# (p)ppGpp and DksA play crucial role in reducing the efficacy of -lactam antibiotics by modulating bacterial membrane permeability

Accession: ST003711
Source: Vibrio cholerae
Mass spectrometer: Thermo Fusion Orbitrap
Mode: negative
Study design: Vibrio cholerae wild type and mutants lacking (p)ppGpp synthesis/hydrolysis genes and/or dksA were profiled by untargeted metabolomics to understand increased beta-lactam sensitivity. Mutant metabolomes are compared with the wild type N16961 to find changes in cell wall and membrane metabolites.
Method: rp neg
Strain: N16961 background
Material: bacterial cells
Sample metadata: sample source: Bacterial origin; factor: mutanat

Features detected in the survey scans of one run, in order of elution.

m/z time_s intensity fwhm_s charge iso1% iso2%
260.9775 106 2.3e4 9 - - -
234.9562 106 2.2e4 9 - - -
335.8911 106 2.1e4 80 - - -
236.9565 106 1.6e4 9 - - -
264.0740 106 1.6e4 7 - - -
332.9767 106 1.5e4 7 - - -
302.9436 106 1.5e4 11 - - -
348.9494 106 1.3e4 7 - - -
304.9867 106 1.1e4 7 - - -
277.9676 106 1.1e4 9 - - -
198.0269 106 9.4e3 9 - - -
194.9871 106 9.3e3 11 - - -
173.0050 106 9.3e3 11 - - -
218.9926 106 8.8e3 7 - - -
316.9992 106 8.6e3 9 - - -
282.9622 106 8.2e3 9 - - -
254.9902 106 8.0e3 7 - - -
361.0395 106 7.3e3 7 - - -
337.9126 106 7.2e3 7 - - -
262.9745 106 7.2e3 7 - - -
321.9649 106 7.2e3 7 - - -
264.9893 106 7.1e3 9 - - -
185.9939 106 6.5e3 9 - - -
396.8814 106 6.2e3 7 - - -
410.9371 106 6.1e3 7 - - -
91.2348 106 5.8e3 28 - - -
280.9617 106 5.6e3 9 - - -
315.9305 106 5.2e3 7 - - -
286.9802 106 5.0e3 7 - - -
365.9395 106 4.5e3 7 - - -
244.1304 106 4.5e3 12 - - -
511.7925 106 3.1e3 11 - - -
275.8799 108 2.6e4 44 - - -
196.0227 108 2.6e4 11 - - -
228.9603 108 2.1e4 39 - - -
150.9827 108 1.5e4 51 - - -
292.9883 108 1.3e4 11 - - -
415.9289 108 1.2e4 9 - - -
393.9466 108 1.1e4 9 - - -
213.0129 108 9.9e3 9 - - -
135.0113 108 9.6e3 7 - - -
272.9579 108 9.3e3 14 - - -
397.9234 108 8.9e3 12 - - -
304.9441 108 8.3e3 9 - - -
275.9594 108 7.2e3 7 - - -
238.9519 108 7.1e3 7 - - -
207.9761 108 5.5e3 51 - - -
327.8594 108 5.1e3 53 - - -
214.8926 108 4.7e3 83 - - -
106.9435 108 4.5e3 32 - - -
141.0556 108 2.6e3 18 - - -
288.1203 109 1.8e4 11 - - -
277.8770 109 1.0e4 41 - - -
231.9437 109 5.7e3 11 - - -
134.9878 109 5.2e3 87 - - -
243.0987 111 3.0e4 18 1 12 -
90.9929 111 1.8e4 41 - - -
236.9266 111 1.2e4 172 - - -
231.0988 111 7.5e3 11 - - -
193.0354 111 5.8e3 154 - - -
372.0703 111 5.2e3 14 - - -
181.9472 111 4.5e3 58 - - -
165.9291 111 4.1e3 46 - - -
191.9306 111 3.4e3 18 - - -
104.9283 111 3.3e3 25 - - -
295.9032 113 1.0e4 11 - - -
173.1182 113 4.7e3 48 - - -
327.9196 113 3.7e3 7 - - -
172.9622 115 3.1e4 11 - - -
277.9368 115 2.9e4 9 - - -
252.9968 115 2.8e4 9 - - -
161.0090 115 2.6e4 9 - - -
335.8567 115 2.5e4 9 - - -
231.0147 115 2.4e4 9 - - -
250.9787 115 2.3e4 11 - - -
327.9138 115 1.8e4 9 - - -
337.8538 115 1.8e4 9 - - -
214.9286 115 1.5e4 9 - - -
244.9617 115 1.5e4 11 - - -
91.0139 115 1.4e4 28 - - -
355.9143 115 1.2e4 9 - - -
248.9834 115 1.1e4 11 - - -
279.8395 115 1.1e4 7 - - -
133.0505 115 1.1e4 12 - - -
260.9340 115 9.4e3 9 - - -
320.9842 115 9.3e3 7 - - -
322.9220 115 8.8e3 9 - - -
212.9806 115 8.1e3 9 - - -
377.8963 115 7.7e3 7 - - -
136.8628 115 6.4e3 11 - - -
267.9689 115 6.1e3 7 - - -
297.9005 115 6.0e3 16 - - -
350.8584 115 5.6e3 41 - - -
309.9087 115 5.6e3 7 - - -
366.0710 115 5.4e3 16 - - -
270.9653 115 4.7e3 7 - - -
267.9088 115 3.3e3 14 - - -
243.9317 115 2.9e3 7 - - -
277.8424 116 3.6e4 9 - - -
296.9149 116 1.6e4 9 - - -
285.8741 116 1.4e4 12 - - -
174.9592 116 1.1e4 9 - - -
287.8713 116 1.1e4 11 - - -
272.9607 116 1.0e4 11 - - -
123.9463 116 9.7e3 182 - - -
301.9374 116 9.7e3 9 - - -
276.9784 116 9.6e3 9 - - -
326.9608 116 8.7e3 9 - - -
340.9481 116 7.2e3 7 - - -
262.9348 116 7.1e3 7 - - -
204.9731 116 7.1e3 9 - - -
76.0119 116 6.7e3 142 - - -
253.8270 116 6.6e3 14 - - -
373.9192 116 6.3e3 9 - - -
228.9841 116 5.8e3 7 - - -
367.9066 116 5.1e3 23 - - -
385.8734 116 3.8e3 9 - - -
264.9299 116 3.7e3 9 - - -
330.8993 116 3.6e3 39 - - -
444.8412 116 3.5e3 9 - - -
297.8272 116 3.3e3 14 - - -
296.9717 116 2.8e3 7 - - -
94.9948 116 2.7e3 23 - - -
233.9309 118 3.6e4 175 - - -
395.9013 118 9.7e3 11 - - -
240.9028 118 6.4e3 44 - - -
492.8058 118 4.8e3 30 - - -
194.8557 118 4.0e3 27 - - -
130.9440 118 3.8e3 57 - - -
445.8835 118 3.1e3 9 - - -
188.9419 118 3.1e3 35 - - -
152.9253 118 2.8e3 12 - - -
245.8949 120 2.1e4 34 - - -
224.9214 120 1.7e4 166 - - -
420.8413 120 1.4e4 39 - - -
159.0297 120 8.4e3 18 - - -
377.8439 120 4.3e3 34 - - -
144.0301 120 3.5e3 18 - - -
232.9149 120 3.3e3 18 - - -
183.9131 120 3.0e3 12 - - -
303.9137 122 3.6e4 127 - - -
146.9612 122 1.1e4 16 - - -
160.8926 122 5.6e3 133 - - -
396.8913 122 5.6e3 32 - - -
199.8869 122 4.9e3 14 - - -
143.8650 122 4.5e3 39 - - -
343.8672 122 3.6e3 9 - - -
246.9653 122 3.4e3 34 - - -
151.0399 122 3.2e3 12 - - -
365.8494 122 3.2e3 19 - - -
177.8447 122 2.5e3 16 - - -
132.8677 123 3.7e4 122 - - -
226.9093 123 1.3e4 21 - - -
137.0355 123 1.1e4 14 - - -
101.9408 123 1.0e4 175 - - -
328.9038 123 9.5e3 42 - - -
195.9679 123 9.0e3 150 - - -
234.8558 123 6.7e3 32 - - -
488.8288 123 6.2e3 16 - - -
262.9118 123 5.8e3 23 - - -
182.9193 123 5.5e3 14 - - -
333.9383 123 4.6e3 9 - - -
106.9435 123 4.4e3 14 - - -
391.8880 123 4.2e3 32 - - -
361.8724 123 4.0e3 14 - - -
329.8387 123 4.0e3 9 - - -
309.8797 123 3.9e3 28 - - -
156.8947 123 3.5e3 21 - - -
384.9355 123 3.4e3 16 - - -
212.8846 123 3.4e3 19 - - -
460.8558 123 2.6e3 7 - - -
352.8538 125 3.0e4 88 - - -
330.0611 125 2.8e4 16 1 18 -
188.0564 125 2.1e4 12 - - -
267.9994 125 1.6e4 7 - - -
216.8804 125 1.1e4 35 - - -
275.9188 125 1.1e4 115 - - -
314.0050 125 1.0e4 9 - - -
228.9047 125 5.9e3 25 - - -
215.1038 125 5.9e3 14 - - -
392.8684 125 4.8e3 14 - - -
179.8418 125 4.2e3 9 - - -
161.8756 125 3.7e3 21 - - -
282.8800 125 3.5e3 12 - - -
170.9442 125 3.2e3 21 - - -
82.9717 127 3.4e4 34 - - -
115.9205 127 2.8e4 11 - - -
119.9074 127 7.9e3 69 - - -
196.9437 127 6.1e3 37 - - -
342.8250 127 4.5e3 71 - - -
167.8366 129 7.4e3 32 - - -
197.8522 129 4.1e3 28 - - -
116.9207 129 4.1e3 23 - - -
199.8050 131 2.9e4 23 - - -
196.9599 131 1.2e4 9 - - -
88.9879 131 1.2e4 106 - - -
284.9317 131 1.0e4 9 - - -
259.9466 131 9.3e3 9 - - -
253.9101 131 5.6e3 7 - - -
139.0014 131 5.3e3 9 - - -
373.2095 131 4.3e3 12 - - -
437.8314 131 3.8e3 19 - - -
217.8501 131 3.2e3 21 - - -
243.8813 132 3.7e4 7 - - -
216.9442 132 3.5e4 11 - - -
174.9779 132 3.2e4 11 - - -
287.9576 132 2.8e4 7 - - -
145.0505 132 2.4e4 16 - - -
311.9244 132 2.2e4 9 - - -
232.9884 132 2.2e4 11 - - -
329.9294 132 2.2e4 11 - - -
200.9718 132 2.1e4 11 - - -
279.0100 132 2.0e4 7 - - -
251.9130 132 2.0e4 9 - - -
233.9469 132 1.9e4 11 - - -
204.9935 132 1.9e4 11 - - -
281.8551 132 1.8e4 11 - - -
274.9763 132 1.7e4 9 - - -
241.8991 132 1.6e4 34 - - -
218.9445 132 1.5e4 9 - - -
278.9321 132 1.4e4 9 - - -
206.9153 132 1.3e4 7 - - -
315.8335 132 1.3e4 67 - - -
223.9790 132 1.3e4 9 - - -
257.9475 132 1.2e4 7 - - -
282.8413 132 1.2e4 12 - - -
300.9918 132 1.1e4 7 - - -
176.9749 132 1.1e4 9 - - -
379.9118 132 1.1e4 9 - - -
268.9594 132 1.1e4 9 - - -
397.9168 132 1.0e4 9 - - -
282.9710 132 1.0e4 9 - - -
224.8269 132 9.7e3 14 - - -
301.8957 132 9.3e3 9 - - -
286.9321 132 8.1e3 7 - - -
378.8694 132 7.2e3 7 - - -
423.9324 132 7.1e3 7 - - -
236.9687 132 6.9e3 11 - - -
342.9638 132 6.6e3 7 - - -
151.0260 132 6.6e3 7 - - -
284.8383 132 6.1e3 39 - - -
169.8337 132 5.7e3 35 - - -
291.9666 132 5.1e3 9 - - -
265.9190 132 4.8e3 7 - - -
511.7923 132 3.3e3 32 - - -
334.8803 132 3.1e3 11 - - -
226.8240 132 2.8e3 12 - - -
216.8771 134 1.8e4 35 - - -
226.0156 134 1.4e4 14 - - -
126.0559 134 1.1e4 12 - - -
236.9783 134 8.8e3 7 - - -
201.8020 134 6.8e3 32 - - -
186.8976 134 6.8e3 32 - - -
554.1236 134 5.6e3 21 - - -
261.8134 134 4.9e3 34 - - -
320.0850 134 4.5e3 7 - - -
82.0660 134 4.4e3 9 - - -
173.1182 134 4.3e3 65 - - -
252.9952 134 4.2e3 11 - - -
144.0300 134 3.7e3 11 - - -
456.8788 134 3.7e3 16 - - -
188.8613 134 3.2e3 25 - - -
308.0988 136 1.1e4 16 - - -
356.8307 136 1.0e4 74 - - -
325.0890 136 6.9e3 11 - - -
136.8944 136 4.7e3 30 - - -
195.8552 136 3.7e3 16 - - -
168.8870 136 3.4e3 19 - - -
141.0192 136 3.3e3 14 - - -
143.9353 138 1.3e4 170 - - -
198.9364 138 1.3e4 145 - - -
90.9954 138 1.0e4 23 - - -
416.8470 138 7.9e3 58 - - -
155.0348 138 7.3e3 11 - - -
146.9312 138 5.6e3 103 - - -
262.0933 138 5.4e3 7 - - -
306.9193 138 5.0e3 25 - - -
156.0665 138 2.7e3 16 - - -
257.9138 139 3.0e4 172 - - -
163.9413 139 2.0e4 173 - - -
342.0961 139 1.2e4 12 - - -
323.9004 139 1.0e4 154 - - -
346.0560 139 8.4e3 21 - - -
211.9145 139 5.7e3 55 - - -
411.8812 139 5.0e3 9 - - -
257.0894 139 4.9e3 11 - - -
157.8629 139 3.4e3 39 - - -
192.9588 139 3.3e3 21 - - -
387.1147 139 2.9e3 12 - - -
209.8338 141 2.0e4 12 - - -
424.8182 141 1.2e4 9 - - -
146.9613 141 1.1e4 21 - - -
365.8839 141 7.4e3 96 - - -
219.9312 141 6.9e3 106 - - -
492.8057 141 5.7e3 11 - - -
90.7731 141 5.5e3 44 - - -
343.9062 141 3.4e3 25 - - -
190.8883 141 3.3e3 19 - - -
218.0670 143 6.8e3 12 - - -
392.8684 143 5.4e3 9 - - -
286.9084 143 4.8e3 96 - - -
199.8869 143 3.5e3 27 - - -
231.9436 143 3.5e3 19 - - -
163.9134 143 3.0e3 14 - - -
127.0011 143 2.3e3 14 - - -
324.9891 145 2.0e4 9 - - -
316.0416 145 1.5e4 11 - - -
173.9261 145 1.1e4 166 - - -
238.0253 145 9.9e3 7 - - -
370.9947 145 9.5e3 7 - - -
124.0402 145 4.4e3 181 - - -
135.0307 145 4.0e3 14 - - -
263.8556 145 3.5e3 7 - - -
377.0056 145 3.1e3 12 - - -
112.9991 146 1.6e4 299 - - -
90.9956 146 1.0e4 32 - - -
392.9769 146 5.1e3 7 - - -
265.0444 146 3.2e3 7 - - -
360.9983 148 2.1e4 12 - - -
437.9674 148 1.6e4 14 - - -
369.0085 148 1.4e4 12 - - -
341.0299 148 1.3e4 12 - - -
333.0942 148 1.1e4 12 - - -
331.0366 148 9.1e3 12 - - -
424.1365 148 6.2e3 7 - - -
371.9214 148 5.5e3 11 - - -
243.1094 148 5.2e3 7 - - -
112.0232 148 5.0e3 81 - - -
346.9830 148 4.3e3 9 - - -
401.0195 148 4.2e3 9 - - -
118.9323 148 3.9e3 41 - - -
182.9546 148 3.6e3 9 - - -
106.9435 148 3.1e3 12 - - -
369.9243 150 2.9e4 12 - - -
377.9561 150 2.7e4 12 - - -
455.9724 150 2.7e4 16 1 15 -
359.0314 150 2.4e4 12 - - -
319.0784 150 2.4e4 12 - - -
341.0392 150 2.3e4 12 - - -
342.9873 150 2.3e4 12 - - -
405.9011 150 2.2e4 14 - - -
244.0595 150 1.6e4 12 - - -
110.0246 150 1.5e4 11 - - -
307.0553 150 1.4e4 12 - - -
301.0211 150 1.3e4 12 - - -
404.9750 150 1.3e4 12 - - -
383.9906 150 1.2e4 11 - - -
327.0238 150 1.1e4 12 - - -
290.0651 150 1.1e4 12 - - -
477.9543 150 1.0e4 12 - - -
410.9748 150 9.3e3 12 - - -
379.9532 150 8.2e3 12 - - -
244.1304 150 8.1e3 7 - - -
140.0352 150 6.9e3 19 - - -
344.9875 150 6.5e3 12 - - -
390.9930 150 6.3e3 11 - - -
385.9896 150 6.2e3 12 - - -
409.0140 150 6.2e3 11 - - -
347.0265 150 5.9e3 11 - - -
608.0310 150 5.5e3 7 - - -
395.0113 150 5.2e3 9 - - -
373.0203 150 4.8e3 9 - - -
394.9462 150 4.7e3 11 - - -
332.9587 150 3.6e3 9 - - -
200.0565 152 1.8e4 12 - - -
328.0400 152 1.2e4 12 - - -
540.0438 152 1.2e4 9 - - -
396.0274 152 1.0e4 12 - - -
333.0319 152 1.0e4 14 - - -
152.0352 152 7.8e3 14 - - -
487.1320 152 7.3e3 9 - - -
407.8982 152 6.5e3 12 - - -
357.0429 152 6.1e3 9 - - -
445.9435 152 5.9e3 12 - - -
303.0182 152 5.4e3 9 - - -
447.0248 152 4.2e3 11 - - -
385.9987 152 3.7e3 11 - - -
165.9290 152 2.9e3 12 - - -
403.9040 154 2.0e4 16 - - -
336.0605 154 1.0e4 14 - - -
427.9386 154 6.9e3 11 - - -
229.0355 154 5.8e3 12 - - -
371.0057 154 4.1e3 12 - - -
184.9159 155 7.2e3 172 - - -
190.0179 155 5.7e3 11 - - -
155.0712 155 5.1e3 42 - - -
369.8612 155 3.3e3 23 - - -
282.8803 155 2.4e3 11 - - -
134.0471 157 3.3e4 94 - - -
180.0527 157 8.0e3 11 - - -
263.0709 157 4.5e3 9 - - -
164.8954 157 3.8e3 25 - - -
126.0195 157 3.8e3 18 - - -
94.9948 157 3.3e3 58 - - -
209.9269 157 3.0e3 14 - - -
204.9667 157 2.9e3 21 - - -
150.9828 159 1.8e4 120 - - -
136.8630 159 1.1e4 94 - - -
164.9474 159 1.1e4 97 - - -
223.8396 159 7.7e3 78 - - -
